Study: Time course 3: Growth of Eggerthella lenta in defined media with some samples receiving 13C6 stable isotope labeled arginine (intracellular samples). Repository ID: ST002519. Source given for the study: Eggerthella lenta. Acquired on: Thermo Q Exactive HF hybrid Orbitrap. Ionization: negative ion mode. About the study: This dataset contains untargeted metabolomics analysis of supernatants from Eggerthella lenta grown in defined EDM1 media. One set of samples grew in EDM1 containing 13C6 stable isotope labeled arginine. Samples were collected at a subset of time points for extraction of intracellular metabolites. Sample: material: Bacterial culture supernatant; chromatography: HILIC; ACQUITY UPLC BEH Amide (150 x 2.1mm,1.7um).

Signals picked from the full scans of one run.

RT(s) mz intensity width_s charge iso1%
307 210.930 3.9e4 6 - -
307 238.905 2.6e4 7 - -
307 156.892 2.5e4 6 - -
307 316.922 1.9e4 7 - -
307 364.939 1.8e4 5 - -
307 91.008 1.8e4 6 - -
307 185.908 1.7e4 5 - -
307 166.921 1.6e4 6 - -
307 116.929 2.1e5 5 - -
307 118.051 1.5e5 5 - -
307 193.940 2.5e4 7 - -
307 214.940 2.3e4 13 - -
307 189.908 1.8e4 16 - -
307 158.889 1.7e4 7 - -
307 263.920 1.6e4 38 - -
307 357.881 1.5e4 68 - -
308 130.051 1.5e5 39 - -
308 255.019 4.1e4 26 - -
308 298.901 3.4e4 39 - -
308 187.908 2.9e4 22 - -
308 216.883 2.0e4 22 - -
308 124.891 1.9e4 79 - -
308 290.946 1.8e4 35 - -
308 256.020 1.5e4 20 - -
309 87.009 1.1e5 12 - -
309 271.882 4.7e4 52 - -
309 251.079 2.0e4 4 - -
310 172.992 1.4e4 4 - -
312 269.885 6.4e4 66 - -
312 146.906 1.5e4 31 - -
312 281.911 1.5e4 41 - -
312 190.880 2.0e4 24 - -
313 305.013 9.3e4 34 - -
313 279.914 3.5e4 54 - -
314 226.997 1.7e5 27 1 8
314 119.035 1.3e5 10 1 7
314 236.005 4.5e4 24 - -
314 111.009 2.5e4 25 - -
314 188.093 2.1e4 6 - -
314 195.895 1.9e4 55 - -
314 124.955 1.5e4 9 - -
314 212.063 1.4e4 16 - -
315 116.929 2.3e5 5 - -
315 173.009 4.2e4 25 - -
315 187.858 3.5e4 7 - -
315 141.031 3.4e4 68 - -
315 146.972 1.6e4 22 - -
317 140.986 6.0e4 10 - -
317 191.020 1.4e4 20 - -
318 212.131 1.9e4 8 - -
318 189.905 1.5e4 11 - -
318 142.999 4.4e4 28 - -
319 206.922 1.7e4 32 - -
320 118.051 1.7e5 9 - -
320 228.994 6.8e4 22 - -
320 90.988 5.4e4 14 - -
320 224.005 5.3e4 42 - -
320 187.813 3.0e4 8 - -
320 212.019 2.4e4 66 - -
320 353.849 2.1e4 65 - -
320 92.929 1.3e4 15 - -
321 237.025 1.9e4 17 - -
321 190.881 1.7e4 44 - -
322 242.016 8.5e4 45 - -
322 199.887 6.6e4 83 - -
322 134.047 7.7e4 92 - -
322 293.013 3.0e4 35 - -
322 176.039 2.9e4 68 - -
322 205.994 2.3e4 39 - -
323 140.986 5.5e4 4 - -
323 187.910 3.0e4 16 - -
323 403.832 1.7e4 65 - -
323 297.827 1.6e4 28 - -
323 156.030 1.5e4 113 - -
323 117.043 1.4e4 25 - -
324 145.026 6.6e4 4 - -
325 187.816 2.3e4 8 - -
326 197.890 2.1e5 82 - -
326 142.051 1.8e5 119 - -
326 112.963 2.1e4 25 - -
326 100.023 1.5e4 47 - -
326 482.790 1.3e4 48 - -
327 116.929 2.1e5 8 - -
327 111.020 2.1e5 7 - -
327 153.900 5.7e4 83 - -
327 161.046 2.3e4 93 - -
327 187.853 1.9e4 9 - -
327 190.975 1.7e4 25 - -
327 189.904 1.6e4 7 - -
327 188.002 1.4e4 27 - -
327 186.864 2.5e4 71 - -
327 214.820 1.5e4 8 - -
328 326.830 2.4e4 71 - -
328 215.074 1.5e4 32 - -
329 203.104 3.9e4 73 - -
329 161.009 2.5e4 43 - -
330 118.051 1.8e5 14 - -
330 130.051 1.7e5 20 1 11
330 187.871 1.5e4 27 - -
330 128.009 1.4e4 39 - -
332 248.080 1.6e4 6 - -
333 146.046 2.5e4 94 - -
333 155.897 2.1e4 57 - -
334 240.856 1.4e4 83 - -
335 111.020 1.8e5 6 - -
335 140.986 5.7e4 14 - -
335 194.046 3.4e4 5 - -
335 91.000 2.5e4 16 - -
336 89.025 1.5e5 8 - -
336 236.901 1.9e4 47 - -
336 144.013 1.8e4 40 - -
336 112.964 1.7e4 31 - -
339 146.972 1.7e4 12 - -
339 187.857 3.2e4 5 - -
339 190.925 2.5e4 5 - -
339 212.133 2.3e4 35 - -
339 113.008 2.0e4 21 - -
339 148.970 1.9e4 29 - -
339 189.854 1.6e4 5 - -
340 135.011 2.9e4 44 - -
340 146.028 1.9e4 24 - -
340 187.812 1.8e4 4 - -
340 212.016 1.8e4 4 - -
341 116.929 2.1e5 11 - -
341 197.963 4.3e4 82 - -
341 212.063 1.7e4 16 - -
341 204.070 1.5e4 7 - -
341 128.062 1.5e4 17 - -
341 103.040 1.4e4 17 - -
342 275.906 2.6e4 65 - -
342 134.894 1.5e4 38 - -
342 193.070 1.5e4 23 - -
342 146.999 1.5e4 29 - -
343 101.981 2.7e4 54 - -
343 84.009 4.1e4 64 - -
345 140.986 6.6e4 7 - -
346 117.075 1.5e4 18 - -
346 146.969 1.5e4 8 - -
346 111.020 2.0e5 8 - -
346 118.051 1.7e5 6 - -
346 89.025 1.4e5 13 - -
346 148.044 6.1e4 26 - -
346 191.050 3.6e4 4 - -
346 98.907 3.3e4 65 - -
346 114.056 2.9e4 96 - -
346 192.911 2.6e4 46 - -
346 165.892 2.4e4 36 - -
346 187.871 1.8e4 7 - -
347 130.051 1.5e5 17 - -
347 240.911 6.0e4 86 - -
348 187.814 2.8e4 22 - -
348 146.933 1.7e4 24 - -
348 385.845 1.5e4 48 - -
348 116.996 1.5e4 36 - -
349 167.889 1.7e4 48 - -
349 111.020 1.8e5 7 - -
349 150.056 6.6e4 4 - -
350 118.051 1.6e5 5 - -
351 91.020 5.7e4 8 - -
351 146.972 1.7e4 11 - -
352 94.981 9.4e4 5 - -
352 189.866 1.6e4 5 - -
355 272.089 6.3e4 4 - -
355 226.084 2.7e4 3 - -
355 262.060 1.7e4 3 - -
355 118.051 1.7e5 12 - -
355 89.025 1.3e5 14 - -
356 90.988 5.1e4 6 - -
356 187.815 3.3e4 7 - -
356 112.963 1.9e4 35 - -
356 189.811 1.9e4 32 - -
356 132.840 1.4e4 29 - -
358 119.017 2.2e4 71 - -
358 146.933 1.5e4 39 - -
358 91.006 5.3e4 5 - -
358 91.007 2.6e4 8 - -
358 91.008 2.6e4 3 - -
358 146.972 1.9e4 17 - -
360 90.987 4.5e4 5 - -
360 187.812 3.0e4 11 - -
360 212.016 2.1e4 13 - -
361 264.948 2.5e4 60 - -
361 134.895 1.6e4 17 - -
362 212.131 2.3e4 16 - -
362 190.976 1.5e4 22 - -
363 139.873 1.7e4 77 - -
364 212.135 1.8e4 11 - -
364 116.929 1.9e5 7 - -
364 140.986 7.3e4 52 - -
364 160.804 2.3e4 20 - -
365 130.051 1.5e5 15 - -
365 116.072 1.3e5 49 - -
365 129.976 7.8e4 54 - -
365 317.831 4.3e4 69 - -
365 163.840 3.8e4 20 - -
365 388.842 2.3e4 51 - -
365 384.846 1.9e4 14 - -
365 364.873 1.5e4 68 - -
366 162.879 2.2e4 8 - -
366 486.767 1.8e4 23 - -
367 91.000 1.9e4 19 - -
367 145.070 1.6e4 86 - -
367 141.868 2.5e5 82 - -
367 185.866 1.7e5 82 - -
367 143.865 1.4e5 81 - -
367 91.020 5.0e4 13 - -
367 187.909 3.4e4 14 - -
367 146.999 1.4e4 33 - -
368 162.877 2.1e4 17 - -
369 170.997 1.6e4 4 - -
370 105.989 1.1e5 21 - -
370 90.989 4.4e4 5 - -
370 161.843 4.4e4 20 - -
370 223.909 1.5e4 16 - -
370 111.020 1.9e5 23 - -
370 165.023 9.0e4 75 - -
370 240.059 6.4e4 3 - -
370 90.988 5.3e4 16 - -
370 219.078 5.1e4 5 - -
370 91.019 5.0e4 5 1 12
370 291.056 2.2e4 3 - -
370 162.800 2.2e4 20 - -
370 212.063 1.4e4 42 - -
371 323.089 2.7e4 5 - -
372 124.984 2.1e5 4 - -
372 330.070 1.5e5 4 - -
372 303.050 6.3e4 5 - -
372 335.061 3.5e4 5 - -
372 413.004 3.3e4 4 - -
372 172.958 2.4e4 25 - -
372 305.048 2.2e4 4 - -
372 191.020 1.6e4 8 - -
372 200.023 1.6e4 35 - -
372 352.052 1.3e4 4 - -
373 184.032 1.5e5 4 - -
373 279.058 1.2e5 3 - -
373 157.013 8.7e4 3 - -
373 252.039 8.1e4 3 - -
373 306.077 7.2e4 3 - -
373 254.036 5.2e4 3 - -
373 175.981 4.4e4 4 - -
373 281.055 4.1e4 3 - -
373 80.975 3.5e4 5 - -
373 97.965 3.3e4 3 - -
373 129.994 3.3e4 3 - -
373 235.030 2.5e4 3 - -
373 82.972 1.4e4 13 - -
376 205.098 3.0e4 5 - -
377 219.078 7.7e4 5 - -
377 187.870 2.0e4 10 - -
378 118.051 1.6e5 5 - -
378 385.874 3.0e4 39 - -
378 189.866 1.9e4 7 - -
379 61.997 5.1e4 5 - -
379 187.910 3.8e4 9 - -
379 113.008 1.8e4 14 - -
379 104.954 1.6e4 50 - -
379 213.884 1.5e4 5 - -
379 342.878 1.5e4 47 - -
381 146.969 1.8e4 22 - -
382 186.898 3.2e4 19 - -
382 387.843 1.6e4 55 - -
383 142.982 2.0e4 35 - -
383 160.834 1.7e4 8 - -
383 162.831 1.6e4 8 - -
383 189.848 1.3e4 9 - -
383 171.114 4.2e4 4 - -
383 148.044 3.7e4 22 - -
383 187.851 2.8e4 19 - -
383 121.944 2.5e4 41 - -
383 189.904 2.0e4 10 - -
383 130.957 1.5e4 21 - -
384 241.899 9.9e4 19 - -
384 408.824 5.2e4 43 1 23
384 187.813 3.8e4 12 - -
384 331.933 2.7e4 33 - -
384 170.884 2.6e4 19 - -
384 398.795 2.5e4 15 - -
384 189.809 2.3e4 7 - -
384 162.847 1.9e4 5 - -
384 132.840 1.4e4 35 - -
385 272.883 1.5e4 8 - -
385 245.895 1.4e4 19 - -
385 132.897 1.4e4 12 - -
386 118.051 2.0e5 6 - -
386 173.004 3.5e4 35 - -
386 92.920 3.0e4 37 - -
386 378.810 2.1e4 42 - -
386 212.133 1.9e4 13 - -
387 180.900 2.2e5 70 - -
387 116.929 1.7e5 7 - -
387 335.891 8.3e4 19 - -
387 182.897 7.7e4 50 - -
387 212.885 6.0e4 19 - -
387 102.957 5.5e4 35 - -
387 376.813 4.8e4 48 - -
387 187.911 3.7e4 4 - -
387 248.887 3.6e4 21 - -
387 162.879 3.4e4 8 - -
387 160.881 3.3e4 7 - -
387 122.894 3.2e4 19 - -
387 266.090 2.8e4 3 - -
387 170.833 2.2e4 13 - -
387 316.875 2.1e4 11 - -
387 394.891 1.5e4 27 - -
388 386.842 1.2e5 82 - -
388 258.916 9.7e4 69 - -
388 168.887 8.4e4 19 - -
388 326.904 4.0e4 35 - -
388 138.907 3.6e4 52 - -
388 265.878 2.5e4 19 - -
388 132.840 1.7e4 7 - -
388 472.834 1.6e4 21 - -
388 462.806 1.4e4 12 - -
388 178.051 1.4e4 43 - -
388 178.904 1.6e4 22 - -
389 98.907 3.5e4 25 - -
389 187.872 1.8e4 7 - -
390 340.836 4.4e4 82 - -
390 243.899 3.0e4 18 - -
390 196.894 2.1e4 31 - -
390 240.856 1.8e4 18 - -
391 90.989 2.7e4 5 - -
391 132.896 1.7e4 19 - -
391 164.957 1.5e4 15 - -
391 74.025 1.5e4 4 - -
391 96.009 1.4e4 4 - -
391 122.976 2.2e4 43 - -
391 168.981 2.0e4 25 - -
392 138.860 5.6e4 56 - -
392 330.047 3.0e4 8 - -
392 174.956 2.8e4 44 - -
392 336.892 1.6e4 6 - -
392 212.021 1.6e4 8 - -
392 240.871 1.6e4 12 - -
392 208.935 1.4e4 16 - -
392 159.879 1.3e4 13 - -
393 172.868 2.4e5 22 - -
393 126.881 2.0e5 21 - -
393 128.878 1.3e5 21 - -
393 136.910 9.3e4 75 - -
393 325.863 7.8e4 12 - -
393 148.044 3.7e4 12 - -
393 290.033 3.6e4 3 - -
393 323.901 1.6e4 11 - -
393 168.836 1.6e4 13 - -
394 317.831 2.1e5 5 - -
394 357.881 5.4e4 4 - -
394 359.878 4.9e4 2 - -
394 319.828 4.2e4 7 - -
394 269.845 3.2e4 2 - -
394 279.857 2.5e4 9 - -
394 167.837 1.7e4 3 - -
395 179.841 1.9e5 3 - -
395 203.844 1.7e5 3 - -
395 217.866 1.6e5 3 - -
395 159.845 1.2e5 3 - -
395 221.903 1.2e5 9 - -
395 108.902 8.9e4 2 - -
395 183.835 6.5e4 2 - -
395 96.970 2.2e5 4 - -
395 285.814 1.7e5 5 - -
395 199.794 1.2e5 4 - -
395 195.825 1.2e5 4 - -
395 276.019 4.9e4 5 - -
395 184.877 4.8e4 3 - -
395 93.008 4.1e4 275 - -
396 118.051 1.8e5 15 - -
396 63.956 1.5e5 4 - -
396 64.455 1.4e5 4 - -
396 220.853 1.2e5 3 - -
396 63.957 1.0e5 4 - -
396 64.456 8.2e4 5 - -
396 225.897 6.5e4 4 - -
396 254.827 5.8e4 3 - -
396 220.845 4.4e4 5 - -
396 193.865 2.6e4 2 - -
397 180.860 4.6e4 4 - -
397 195.976 5.3e4 3 - -
397 87.973 5.1e4 5 - -
397 177.913 4.2e4 5 - -
397 177.860 4.2e4 4 - -
398 70.946 1.0e5 9 - -
398 170.871 1.0e5 6 - -
398 194.906 9.4e4 6 - -
398 220.938 7.4e4 4 - -
398 72.943 6.7e4 10 - -
398 118.900 6.3e4 5 - -
399 132.923 1.8e5 3 - -
399 202.929 9.8e4 3 - -
399 164.797 6.1e4 5 - -
399 164.874 5.0e4 6 - -
399 159.861 6.9e4 6 - -
399 134.891 4.4e4 6 - -
400 146.046 2.0e5 3 - -
400 156.067 1.5e5 4 - -
400 218.941 1.3e5 5 - -
400 119.035 1.2e5 4 - -
400 177.903 7.8e4 5 - -
400 132.030 5.8e4 4 - -
